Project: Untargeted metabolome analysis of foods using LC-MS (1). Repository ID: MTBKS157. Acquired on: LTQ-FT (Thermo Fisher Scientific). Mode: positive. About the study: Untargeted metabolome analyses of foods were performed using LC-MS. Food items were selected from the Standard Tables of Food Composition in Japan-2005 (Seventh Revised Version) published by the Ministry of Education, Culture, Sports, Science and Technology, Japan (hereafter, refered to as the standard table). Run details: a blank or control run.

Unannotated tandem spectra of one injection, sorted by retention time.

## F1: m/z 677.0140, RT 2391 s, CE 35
strong (>30%): 655.4854 658.3772 659.0023 673.3409
medium (5-30%): 317.1839 363.2003 475.3902 618.7378 633.2318 634.3399 639.3203

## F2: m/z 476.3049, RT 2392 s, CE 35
strong (>30%): 459.2605
weak (<5%): 458.1691

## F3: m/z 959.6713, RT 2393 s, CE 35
strong (>30%): 852.9587 897.1542
medium (5-30%): 367.5807 891.1432

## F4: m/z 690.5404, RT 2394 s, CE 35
strong (>30%): 466.3990 564.9362 592.9510 608.3151 614.3024 618.8869 646.8182 647.4497 658.4987 672.0905
medium (5-30%): 672.8589

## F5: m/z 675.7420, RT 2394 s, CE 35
strong (>30%): 527.2274 534.1022 573.8989 585.7778 615.9704 634.6790 652.6016 657.1730
medium (5-30%): 506.9396 596.1625 644.4415 649.5264 658.0561

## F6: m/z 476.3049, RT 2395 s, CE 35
strong (>30%): 459.1737

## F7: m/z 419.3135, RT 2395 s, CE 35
strong (>30%): 275.0740 293.1057 358.9503 401.3095
medium (5-30%): 148.9893 226.0149 372.9955 375.2697 377.7248 378.6750 383.3319 384.4293 391.2224 396.0921 405.9591 410.2840
weak (<5%): 249.8836 272.8483 285.1803 344.9704 370.1032 400.2227

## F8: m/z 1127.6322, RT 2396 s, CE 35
strong (>30%): 511.0179 966.3181 1001.4877

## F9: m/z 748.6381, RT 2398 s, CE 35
strong (>30%): 543.8994 570.6189 650.7417 730.7982
medium (5-30%): 538.8224 607.6315 629.9620

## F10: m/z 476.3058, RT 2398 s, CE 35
strong (>30%): 459.2895
weak (<5%): 309.2091 353.0942

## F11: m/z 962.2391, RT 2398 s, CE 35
strong (>30%): 891.5181 907.1643 931.1190 943.8823
medium (5-30%): 780.2447

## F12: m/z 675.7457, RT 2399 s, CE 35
strong (>30%): 444.5372 456.2391 629.3215 638.9870 653.4831 666.4482
medium (5-30%): 363.1956 596.6264 657.1104
